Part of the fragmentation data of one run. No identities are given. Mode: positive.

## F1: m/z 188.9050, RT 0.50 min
strong (>30%): 174.051 170.938 168.921 160.088 151.020 149.022 146.972 146.104 146.053 145.017 140.925 138.918 133.053 130.992 126.915 110.018 109.946 95.048

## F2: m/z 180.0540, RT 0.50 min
strong (>30%): 141.959 97.969
medium (5-30%): 139.991 113.963 98.963 95.975
weak (<5%): 150.052 142.962 141.979 137.990 128.943 111.965 100.958 100.932 96.960 91.057 72.935 56.941

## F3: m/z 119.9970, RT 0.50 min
strong (>30%): 104.045 94.068 94.030 92.050 78.035
medium (5-30%): 94.060

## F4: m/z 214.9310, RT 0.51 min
strong (>30%): 131.951 129.995 114.947
medium (5-30%): 196.060 176.008 173.988 172.981 171.044 142.899 141.016 132.961 131.934 129.959 129.063 127.980 105.066 97.969 90.947

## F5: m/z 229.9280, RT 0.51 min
strong (>30%): 211.074 206.095 201.046 192.994 188.990 188.943 188.003 184.987 172.987 153.073 151.021 148.995 148.974 144.004 104.947 99.959 97.968 70.982

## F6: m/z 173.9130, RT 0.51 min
strong (>30%): 159.058 155.971 154.986 150.096 149.102 148.071 146.064 127.982 126.911 124.902 116.978 114.949 107.065
medium (5-30%): 156.977 150.057 148.083 132.076 131.929

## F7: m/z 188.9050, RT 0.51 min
strong (>30%): 174.093 174.050 170.939 164.071 160.078 156.920 150.972 149.024 147.970 147.072 146.059 145.014 130.992 130.051 129.992 126.947 117.021 110.965

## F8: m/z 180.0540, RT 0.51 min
strong (>30%): 141.959 97.969
medium (5-30%): 139.988 113.965 98.962 95.974
weak (<5%): 150.093 150.059 149.026 140.965 139.962 138.024 133.010 100.957 100.935 96.964 56.942

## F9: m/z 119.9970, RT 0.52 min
strong (>30%): 109.935 102.016 96.040 94.068 94.061 93.043 92.047 91.059 67.030
medium (5-30%): 118.068 109.055 102.007 93.104 80.053 80.044 77.038

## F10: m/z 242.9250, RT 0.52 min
strong (>30%): 226.066 215.033 205.058 204.985 203.025 200.963 198.998 193.146 192.986 185.968 184.978 170.992 157.003 155.970 140.981 139.976 138.988 72.935

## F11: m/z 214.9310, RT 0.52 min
strong (>30%): 197.986 195.966 177.084 173.988 155.037 141.010 131.950 131.929 129.995 128.967 114.946 111.987 90.950 84.962 74.063
medium (5-30%): 201.047 200.983 177.161

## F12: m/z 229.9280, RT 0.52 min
strong (>30%): 213.098 212.954 191.002 189.968 189.938 188.948 187.998 146.973 144.000 134.063 128.999 105.063
medium (5-30%): 210.974 187.077 185.097 155.017 141.993 127.002

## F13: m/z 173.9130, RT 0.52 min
strong (>30%): 157.998 155.972 150.091 150.060 146.058 133.993 133.102 133.065 132.956 132.923 128.062 117.071 117.032 116.975 113.961 111.982 100.025 80.046

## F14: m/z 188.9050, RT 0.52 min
strong (>30%): 175.061 172.045 170.942 164.073 162.088 160.078 151.981 150.969 146.058 145.020 144.919 138.913 131.951 113.030 112.968 112.020 110.953 108.950

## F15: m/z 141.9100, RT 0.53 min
strong (>30%): 128.070 102.006 100.958
medium (5-30%): 124.040 123.041 121.971 120.031 117.057 116.045 105.079 102.949 99.966 90.034 89.080

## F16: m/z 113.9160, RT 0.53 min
strong (>30%): 113.036 113.026

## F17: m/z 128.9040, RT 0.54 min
strong (>30%): 113.971 111.971 102.044 84.045 72.938 55.028

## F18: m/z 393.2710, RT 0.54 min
strong (>30%): 311.167
medium (5-30%): 377.322 314.167 313.146 312.166 309.150 300.992 293.018 282.981 269.903 269.187 268.184 258.032 241.985 200.989 198.990 186.866 173.096

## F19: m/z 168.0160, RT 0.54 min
strong (>30%): 150.055 128.951 96.961
medium (5-30%): 153.050 152.075 151.055 134.056 123.067 122.058 108.044 97.965 94.964
weak (<5%): 154.076 149.067 126.954 123.053 114.971 72.049

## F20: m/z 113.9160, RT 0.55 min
strong (>30%): 96.000 90.044 72.942

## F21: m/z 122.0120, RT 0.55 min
strong (>30%): 108.045 96.048 95.052 94.065 80.051 78.033
medium (5-30%): 93.032 78.026

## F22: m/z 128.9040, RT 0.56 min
strong (>30%): 113.966 112.082 112.045 87.968 72.940
medium (5-30%): 90.045

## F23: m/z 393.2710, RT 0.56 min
strong (>30%): 311.165
medium (5-30%): 378.329 353.178 320.017 316.985 313.377 312.174 309.153 296.026 292.007 283.238 275.920 269.196 268.184 267.178 258.989 200.986 199.979

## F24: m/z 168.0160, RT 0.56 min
strong (>30%): 150.055 128.952 96.962
medium (5-30%): 152.072 151.059 126.955 126.051 123.066 122.058 108.047
weak (<5%): 153.061 140.073 126.987 111.984 109.971 97.965 94.964 67.937

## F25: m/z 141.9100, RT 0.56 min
strong (>30%): 102.010 100.956 60.989
medium (5-30%): 139.985 126.052 125.023 124.925 121.965 118.968 115.059 103.957 102.954 102.020 100.901 62.932 61.924

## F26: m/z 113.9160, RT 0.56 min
strong (>30%): 95.034

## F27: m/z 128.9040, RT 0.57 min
strong (>30%): 113.966 113.048 112.041 78.037 72.938
medium (5-30%): 117.057 110.049 110.021

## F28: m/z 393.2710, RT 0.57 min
strong (>30%): 311.165 268.183
medium (5-30%): 378.236 355.067 353.179 346.057 323.230 321.027 312.167 311.150 311.034 310.156 292.013 287.013 281.175 260.002 203.020 186.878

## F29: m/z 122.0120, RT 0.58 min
strong (>30%): 109.051 94.067 93.058 77.037
medium (5-30%): 120.090 112.040 110.060 96.051 94.061 94.035 81.031 79.015 77.030 67.052

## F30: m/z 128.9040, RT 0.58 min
strong (>30%): 117.063 112.043 103.055
medium (5-30%): 122.963 113.961

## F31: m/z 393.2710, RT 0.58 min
strong (>30%): 312.167 311.166 268.183
medium (5-30%): 377.318 356.142 355.011 353.174 335.165 334.009 321.028 320.017 309.161 309.145 260.997 259.991 245.086 239.883 196.859

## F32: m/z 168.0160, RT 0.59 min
strong (>30%): 150.055 128.951 96.961
medium (5-30%): 153.038 149.067 138.058 129.013 126.049 122.059 113.964 112.956 108.963 96.044 88.983
weak (<5%): 131.058 126.060 125.062 114.953

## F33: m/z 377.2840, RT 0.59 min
strong (>30%): 335.166
medium (5-30%): 377.279 338.189 337.187 337.168 336.169 334.155 333.156 283.231 276.032 265.196 253.192 251.183 237.056 219.886 155.087 145.964
weak (<5%): 297.120

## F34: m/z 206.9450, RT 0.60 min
strong (>30%): 192.066 190.053 189.081 174.055 170.037 169.003 168.021 167.972 166.961 165.979 165.960 164.075 162.087 138.962 128.960 126.949 124.991 115.953

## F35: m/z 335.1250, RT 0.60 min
strong (>30%): 319.098 296.976 294.979 276.964 275.958 262.978 254.971 238.001 236.963 214.004 188.986 182.985 163.005 158.975 157.971 140.961 138.981 114.947

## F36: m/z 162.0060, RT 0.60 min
strong (>30%): 144.046
medium (5-30%): 146.068 146.057 145.063 145.051 145.001 138.064 136.075 135.043 134.070 134.060 133.065 124.994 122.978 120.968 117.034 108.043 83.952

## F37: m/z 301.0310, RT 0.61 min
strong (>30%): 286.104 285.099 263.007 258.992 219.967 212.984 201.014 172.861 166.980 144.995
medium (5-30%): 301.035 282.048 266.998 263.024 259.989 240.998 217.955 196.989

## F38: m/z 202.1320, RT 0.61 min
strong (>30%): 102.091
medium (5-30%): 188.072 186.078 186.056 185.029 184.172 161.053 141.994 115.040 97.972 84.079 67.052 62.063
weak (<5%): 164.069 147.061 141.959 136.043 85.066

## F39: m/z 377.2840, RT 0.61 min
strong (>30%): 337.181 336.173 335.166
medium (5-30%): 361.285 339.198 334.162 333.152 332.996 293.226 265.200 253.085 251.186 250.170 240.082 225.981 185.134 145.966 141.066

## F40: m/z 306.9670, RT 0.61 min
strong (>30%): 292.082 279.095 269.090 269.045 269.015 266.999 266.000 265.972 265.091 254.869 248.910 236.029 234.030 224.001 223.976 215.111 183.979 160.054

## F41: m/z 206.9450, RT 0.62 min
strong (>30%): 190.085 176.067 168.976 167.975 166.989 166.966 165.996 165.962 162.058 149.967 146.973 146.962 144.954 130.025 126.947 124.992 108.052 106.059

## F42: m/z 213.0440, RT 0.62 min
strong (>30%): 129.996
medium (5-30%): 173.981 173.965 173.127 172.975 170.991 160.957 155.949 142.911 133.927 131.950 127.994 127.983 125.027 116.927 114.947 109.099 96.964

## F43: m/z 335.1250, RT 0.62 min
strong (>30%): 297.025 297.004 296.984 295.034 291.011 276.968 254.874 254.091 253.949 248.981 248.086 236.965 236.878 231.990 225.042 218.955 183.976 95.944

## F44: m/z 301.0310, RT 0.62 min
strong (>30%): 285.105 283.050 268.979 258.990 212.985 173.868 159.981 144.993 144.962 142.999 138.975
medium (5-30%): 261.001 259.990 241.987 172.959 172.868 133.099 102.093

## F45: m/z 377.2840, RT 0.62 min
strong (>30%): 335.164
medium (5-30%): 338.191 337.167 336.168 333.154 318.017 293.221 279.964 278.002 265.193 251.184 251.168 226.165 213.006 137.980
weak (<5%): 339.089 261.001 224.054

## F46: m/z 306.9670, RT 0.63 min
strong (>30%): 270.087 269.986 267.111 266.994 266.053 264.995 254.870 237.126 231.070 229.193 223.942 221.977 210.952 183.989 174.958 136.976 114.945 93.074

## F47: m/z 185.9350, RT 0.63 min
strong (>30%): 170.078 169.060 168.007 157.020 154.020 152.108 146.990 146.040 145.990 145.005 143.993 143.977 128.033 126.943 108.025 104.952 99.969 99.001

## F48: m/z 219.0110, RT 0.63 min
strong (>30%): 201.046 181.987 141.010 140.963
medium (5-30%): 207.027 204.060 202.095 202.055 192.108 182.008 179.985 178.998 177.961 167.145 160.060 159.018 138.972 95.973

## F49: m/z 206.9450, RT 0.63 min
strong (>30%): 167.974 165.959 162.056 126.946
medium (5-30%): 192.065 189.073 188.072 183.969 170.038 168.998 168.061 166.960 162.087 158.062 138.034 134.056 108.046 105.974

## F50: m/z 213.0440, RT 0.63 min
strong (>30%): 129.996
medium (5-30%): 194.090 188.069 185.107 173.977 172.091 170.987 132.956 131.946 130.992 129.948 129.000 128.964 128.012 127.998 116.930 96.958 72.938

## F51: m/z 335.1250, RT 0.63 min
strong (>30%): 297.115 296.981 296.024 296.009 294.982 293.015 277.036 276.966 255.862 255.004 253.952 250.989 215.008 209.976 198.897 188.983 134.023 124.990

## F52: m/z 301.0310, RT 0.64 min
strong (>30%): 285.101 261.024 260.997 259.995 258.986 217.864 214.999 212.986 172.862
medium (5-30%): 286.101 286.055 263.002 224.003 219.957 215.959 209.988 173.871 129.878

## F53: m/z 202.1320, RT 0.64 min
strong (>30%): 183.993 174.062 170.047 166.960 164.074 161.962 160.990 145.098 113.968 102.091 97.970 96.938
medium (5-30%): 188.072 185.100 176.082 163.991 131.970 100.929

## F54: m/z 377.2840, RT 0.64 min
strong (>30%): 336.169 335.166
medium (5-30%): 358.050 338.180 337.194 337.176 334.161 333.152 311.018 307.243 295.007 293.234 271.898 251.180 199.140 185.125 172.015 109.099

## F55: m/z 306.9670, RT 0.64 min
strong (>30%): 288.076 269.019 267.981 265.092 265.023 264.113 261.003 254.867 232.988 222.986 221.990 219.964 210.882 196.951 175.872 173.872 127.954 114.952

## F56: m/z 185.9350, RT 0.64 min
strong (>30%): 145.988
medium (5-30%): 170.937 170.055 168.924 167.002 162.091 160.077 149.020 147.095 146.055 145.104 145.032 145.008 125.079 121.080 97.953 95.047 79.961

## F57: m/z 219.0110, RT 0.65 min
strong (>30%): 201.045 181.991 152.018 141.012 140.966
medium (5-30%): 207.032 204.117 203.088 177.951 171.110 159.018 158.968 143.974 136.976 135.920 135.022 120.939 95.970

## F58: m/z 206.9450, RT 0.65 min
strong (>30%): 192.066 191.092 189.071 188.055 180.061 167.971 166.941 165.958 164.075 136.059 126.952 126.945 123.962
medium (5-30%): 190.028 170.975 169.006 166.956 72.940

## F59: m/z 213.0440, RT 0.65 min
strong (>30%): 129.994
medium (5-30%): 195.087 194.999 188.071 185.108 181.045 173.987 171.046 169.999 155.038 154.989 145.987 131.952 131.932 127.979 124.039 118.028 74.060

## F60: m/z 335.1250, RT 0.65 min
strong (>30%): 296.978 294.996 263.026 262.979 254.862 253.948 251.991 251.944 249.035 249.017 248.992 210.953 209.962 206.990 162.047 146.974 117.065 114.949

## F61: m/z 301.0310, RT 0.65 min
strong (>30%): 286.105 258.991 219.966 218.862 212.980 172.859
medium (5-30%): 285.113 285.094 267.001 260.995 259.037 242.999 230.993 215.005 191.978 184.989 170.971 138.985

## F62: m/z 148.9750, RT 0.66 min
strong (>30%): 138.824 135.028 132.081 127.003 122.060 121.048 121.039 121.027 120.080 111.975 108.048 107.076 99.936 91.913 80.954 79.072 77.942

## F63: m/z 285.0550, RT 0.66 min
strong (>30%): 269.980 268.991 268.975 245.006 244.950 243.977 243.020 218.872 212.993 202.045 201.864 199.997 198.980 189.004 167.975 165.067 143.950 113.959

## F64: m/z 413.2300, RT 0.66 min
strong (>30%): 398.289 397.291 396.286 381.213 377.418 376.019 373.024 372.992 353.055 300.985 299.026 286.996 281.033 258.002 248.897 238.918 229.890 173.989

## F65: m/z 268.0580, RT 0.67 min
strong (>30%): 185.988 141.996 136.062
medium (5-30%): 249.018 230.058 229.099 226.017 225.029 211.108 186.984 184.001 182.988 180.982 157.989 142.996 137.059
weak (<5%): 251.011 225.839

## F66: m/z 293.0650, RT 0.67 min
strong (>30%): 254.004 253.004 251.998 251.013 165.962
medium (5-30%): 254.967 253.969 253.894 253.047 250.012 248.016 235.973 234.077 210.881 206.956 180.871 174.960 165.945

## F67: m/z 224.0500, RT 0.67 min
strong (>30%): 185.984 141.995 97.968
medium (5-30%): 206.081 184.990 165.956 157.986 141.959 140.964 140.000 139.977 124.896 113.965
weak (<5%): 208.061 182.962 142.906 124.931 79.054

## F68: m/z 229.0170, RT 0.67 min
strong (>30%): 213.094 211.156 201.086 187.992 186.985 186.945 173.969 173.078 172.991 162.052 153.072 149.990 147.011 144.005 143.000 141.996 133.064 132.062

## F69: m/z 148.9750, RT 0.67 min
strong (>30%): 134.064 122.058 121.034 121.026 120.078
medium (5-30%): 132.080 130.006 124.083 120.053 111.041 110.066 95.051 90.915 86.018 77.036 74.994 70.884 58.027

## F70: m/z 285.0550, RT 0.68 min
strong (>30%): 280.093 268.978 268.027 245.994 236.952 224.025 214.979 200.000 198.995 198.976 198.961 155.979 144.959 140.964 98.977
medium (5-30%): 226.955 169.998 69.067

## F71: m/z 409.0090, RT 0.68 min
strong (>30%): 370.209 365.258 353.032 351.200 339.399 308.045 301.019 283.134 264.023 261.003 257.222 242.996 227.060 212.043 200.000 185.991 145.016 113.932

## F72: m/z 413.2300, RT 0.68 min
strong (>30%): 397.287 371.981 343.174 335.398 335.019 334.871 334.828 323.032 301.140 299.019 286.015 243.028 237.913 234.988 229.981 226.993 185.983 178.014

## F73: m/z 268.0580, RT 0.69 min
strong (>30%): 141.996 136.062
medium (5-30%): 225.035 185.987 180.984 137.064
weak (<5%): 243.042 230.030 227.032 226.018 225.977 203.997 184.991 184.866 183.008 181.986 168.963 165.957

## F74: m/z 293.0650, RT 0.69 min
strong (>30%): 252.016 251.014
medium (5-30%): 255.070 255.012 254.080 254.011 253.973 253.014 251.999 250.006 249.030 235.960 209.956 209.024 204.956 199.004 193.980 165.959

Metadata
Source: Lecanicillium psalliotae
Instrument: Xevo TQ MS
Sample: strain: H35; medium: coffee
Title: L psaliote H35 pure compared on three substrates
